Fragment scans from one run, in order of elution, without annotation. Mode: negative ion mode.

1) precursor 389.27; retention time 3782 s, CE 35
371.24 ... 100
343.21 ... 97
353.16 ... 45
372.21 ... 40
292.87 ... 18
337.21 ... 16
372.96 ... 14
289.19 ... 14
374.22 ... 14
205.11 ... 14
360.64 ... 12
281.28 ... 11
327.37 ... 11
173.12 ... 10
330.99 ... 10
299.16 ... 9
345.11 ... 9
295.13 ... 8
275.25 ... 8
261.19 ... 8
329.09 ... 8
247.07 ... 7
347.26 ... 7
201.29 ... 7
303.15 ... 7
353.95 ... 6
259.13 ... 6
341.36 ... 6
234.66 ... 6
331.87 ... 6
245.13 ... 5
355.30 ... 4
315.29 ... 4
339.42 ... 4
317.19 ... 4
229.20 ... 4

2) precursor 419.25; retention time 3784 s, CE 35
373.25 ... 100
355.39 ... 42
401.33 ... 12
375.49 ... 12
381.11 ... 8
383.36 ... 6
359.27 ... 6
272.95 ... 3
357.08 ... 3
391.61 ... 3
341.29 ... 2
242.21 ... 2
346.82 ... 2
332.64 ... 2

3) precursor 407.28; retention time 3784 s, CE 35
310.92 ... 100
389.25 ... 63
361.32 ... 53
343.37 ... 20
312.04 ... 15
292.97 ... 10
390.10 ... 4
371.43 ... 3
349.09 ... 2
329.10 ... 2
372.30 ... 2

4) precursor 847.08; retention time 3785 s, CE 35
762.53 ... 100
734.13 ... 48
796.27 ... 36
828.69 ... 32
829.40 ... 32
730.51 ... 30
695.28 ... 23
800.84 ... 20
516.34 ... 18
819.28 ... 18
754.88 ... 12
821.93 ... 10
751.06 ... 10
832.71 ... 8

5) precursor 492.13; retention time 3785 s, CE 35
456.24 ... 100
457.47 ... 77
458.36 ... 35
447.43 ... 22
443.48 ... 13
475.25 ... 11
448.30 ... 10
455.21 ... 9
219.86 ... 6
398.04 ... 5
425.92 ... 5
449.65 ... 5
450.46 ... 5
476.25 ... 5
345.95 ... 3
385.74 ... 3
414.11 ... 2

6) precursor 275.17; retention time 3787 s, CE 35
257.22 ... 100
259.16 ... 3

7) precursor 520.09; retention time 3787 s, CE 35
484.08 ... 100
473.34 ... 40
457.15 ... 32
474.41 ... 29
482.42 ... 27
271.01 ... 17
337.79 ... 10
476.40 ... 10
502.68 ... 7
456.25 ... 7
404.29 ... 6
484.69 ... 5
460.20 ... 5
461.88 ... 5
292.55 ... 5
355.17 ... 4
423.24 ... 4
396.45 ... 3
468.53 ... 3
519.78 ... 2

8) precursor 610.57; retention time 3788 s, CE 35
514.29 ... 100
458.42 ... 56
588.27 ... 54
610.81 ... 53
564.15 ... 45
421.97 ... 42
576.88 ... 41
564.84 ... 34
503.72 ... 27
563.12 ... 25
440.05 ... 22
590.35 ... 19
531.64 ... 19
572.38 ... 17
542.68 ... 16
595.28 ... 16
460.34 ... 15
279.69 ... 14
574.03 ... 14
522.86 ... 13
444.19 ... 12
388.22 ... 11
529.13 ... 8
321.69 ... 7
302.41 ... 7
592.09 ... 5

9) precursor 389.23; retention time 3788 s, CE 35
371.24 ... 100
343.19 ... 68
353.29 ... 28
325.25 ... 19
372.14 ... 17
292.96 ... 15
344.99 ... 14
353.98 ... 14
253.36 ... 12
227.14 ... 10
201.19 ... 10
285.49 ... 8
311.40 ... 8
373.40 ... 7
275.26 ... 7
327.41 ... 7
247.26 ... 6
331.20 ... 6
305.08 ... 5
261.22 ... 5
225.44 ... 5
347.28 ... 4
159.10 ... 4
271.32 ... 4
273.20 ... 4
309.32 ... 4
289.15 ... 4
329.32 ... 4
219.21 ... 3
374.02 ... 3
233.18 ... 3
245.03 ... 3
172.79 ... 3
315.05 ... 3
240.98 ... 2
357.34 ... 2

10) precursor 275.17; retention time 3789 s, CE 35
257.15 ... 100
259.25 ... 2
230.87 ... 2

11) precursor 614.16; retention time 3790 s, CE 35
567.65 ... 100
568.26 ... 92
547.04 ... 89
569.48 ... 77
529.58 ... 74
605.03 ... 64
509.19 ... 56
596.19 ... 54
578.24 ... 43
393.98 ... 34
443.19 ... 28
532.76 ... 28
497.56 ... 27
546.00 ... 26
399.97 ... 24
585.94 ... 21
383.31 ... 16
528.15 ... 14
541.14 ... 12
524.25 ... 10
577.20 ... 9
397.30 ... 6
525.49 ... 5

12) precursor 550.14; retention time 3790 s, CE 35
219.85 ... 100
454.28 ... 89
532.00 ... 46
514.09 ... 30
201.88 ... 19
504.00 ... 11
482.20 ... 10
527.64 ... 8
477.57 ... 8
533.24 ... 7
470.23 ... 6
505.79 ... 6
454.95 ... 5
166.98 ... 5
540.78 ... 5
532.60 ... 4
462.26 ... 4
344.24 ... 4
526.66 ... 4
279.92 ... 3
506.39 ... 3
395.29 ... 3
452.19 ... 3
375.58 ... 3
535.20 ... 3
521.83 ... 2
235.31 ... 2

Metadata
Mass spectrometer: LTQ-FT (Thermo Fisher Scientific)
Sample: blank injection
Study: LC-MS analysis of parsley
